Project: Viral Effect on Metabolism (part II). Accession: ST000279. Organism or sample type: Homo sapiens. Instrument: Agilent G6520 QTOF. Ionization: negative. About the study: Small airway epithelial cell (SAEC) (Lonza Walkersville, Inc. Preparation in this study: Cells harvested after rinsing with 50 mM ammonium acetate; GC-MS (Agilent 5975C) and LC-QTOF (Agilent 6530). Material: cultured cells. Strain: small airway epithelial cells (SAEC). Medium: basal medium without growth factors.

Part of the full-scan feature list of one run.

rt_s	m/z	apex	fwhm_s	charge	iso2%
30	176.930	1.9e3	83	-	-
30	307.160	1.9e3	8	-	-
30	391.086	1.9e3	87	-	-
30	312.991	1.8e3	16	-	-
31	289.117	1.8e3	19	-	-
32	254.024	1.6e3	72	-	-
33	391.237	1.6e3	40	-	-
35	185.153	1.7e3	24	-	-
36	291.096	2.8e3	16	-	-
38	239.076	2.3e3	13	-	-
38	349.133	1.8e3	5	-	-
38	287.224	1.6e3	38	-	-
39	305.142	2.6e3	22	-	-
39	315.250	2.2e3	27	-	-
39	309.173	2.0e3	13	-	-
39	227.076	2.0e3	13	-	-
39	277.010	1.9e3	9	-	-
39	333.163	1.8e3	10	-	-
39	383.123	1.8e3	17	-	-
39	287.046	1.7e3	15	-	-
40	347.169	3.1e3	13	-	-
40	271.228	2.9e3	50	-	-
40	297.242	2.6e3	22	-	-
40	250.062	2.4e3	13	-	-
40	261.123	2.1e3	7	-	-
40	575.268	2.0e3	12	1	-
40	195.042	1.8e3	19	-	-
40	313.236	1.7e3	29	-	-
40	257.236	1.7e3	28	-	-
40	439.113	1.7e3	5	-	-
40	157.079	1.6e3	11	-	-
41	213.185	1.7e3	79	-	-
41	287.220	1.7e3	15	-	-
41	463.182	1.6e3	13	-	-
42	285.258	2.0e3	15	-	-
43	234.049	3.3e3	88	-	-
43	265.030	2.1e3	36	-	-
45	294.987	1.8e3	20	-	-
47	289.074	3.8e3	10	-	-
47	307.029	1.7e3	10	-	-
47	369.103	1.6e3	48	-	-
49	271.024	3.6e3	11	-	-
50	291.102	2.9e3	23	-	-
50	197.001	2.3e3	11	-	-
50	277.011	1.6e3	14	-	-
51	397.137	2.3e3	46	-	-
52	447.274	2.2e3	77	-	-
53	265.031	2.1e3	37	-	-
54	279.134	2.3e3	14	-	-
54	307.025	2.1e3	22	-	-
54	383.126	1.8e3	29	-	-
55	261.127	2.0e3	38	-	-
56	274.057	3.2e3	91	-	-
56	461.292	2.0e3	76	-	-
56	157.032	1.7e3	53	-	-
56	258.922	1.6e3	28	-	-
57	195.046	1.8e3	7	-	-
57	347.016	1.7e3	52	-	-
58	289.078	3.5e3	22	-	-
58	372.111	1.6e3	21	-	-
59	196.997	2.3e3	11	-	-
59	268.148	1.8e3	10	-	-
59	223.025	1.6e3	19	-	-
60	427.117	1.8e3	61	-	-
60	475.297	1.6e3	29	-	-
60	391.233	1.6e3	21	-	-
61	475.293	1.8e3	24	-	-
62	325.032	2.4e3	29	-	-
62	297.031	1.6e3	12	-	-
64	271.027	3.8e3	28	-	-
64	137.030	1.8e3	51	-	-
64	345.087	1.8e3	4	-	-
65	339.197	2.5e3	12	-	-
65	337.232	2.3e3	87	-	-
66	365.254	1.7e3	8	-	-
67	244.986	2.3e3	29	-	-
68	262.075	2.7e3	59	-	-
68	197.001	2.4e3	5	-	-
68	307.163	2.1e3	37	-	-
69	312.988	1.7e3	35	-	-
69	297.245	1.6e3	7	-	-
73	156.954	2.7e3	68	-	-
73	279.132	1.9e3	8	-	-
74	263.046	3.4e3	32	-	-
74	195.048	1.7e3	8	-	-
75	271.025	3.4e3	20	-	-
75	287.043	1.7e3	15	-	-
77	289.079	4.0e3	14	-	-
78	307.022	1.9e3	16	-	-
79	196.998	2.3e3	22	-	-
79	261.126	1.8e3	30	-	-
79	323.202	1.7e3	11	-	-
79	178.047	1.7e3	74	-	-
80	372.113	1.7e3	24	-	-
81	397.137	2.3e3	45	-	-
81	287.046	1.8e3	21	-	-
81	473.283	1.8e3	28	-	-
81	459.311	1.7e3	19	-	-
82	344.988	2.7e3	67	-	-
82	291.098	2.5e3	16	-	-
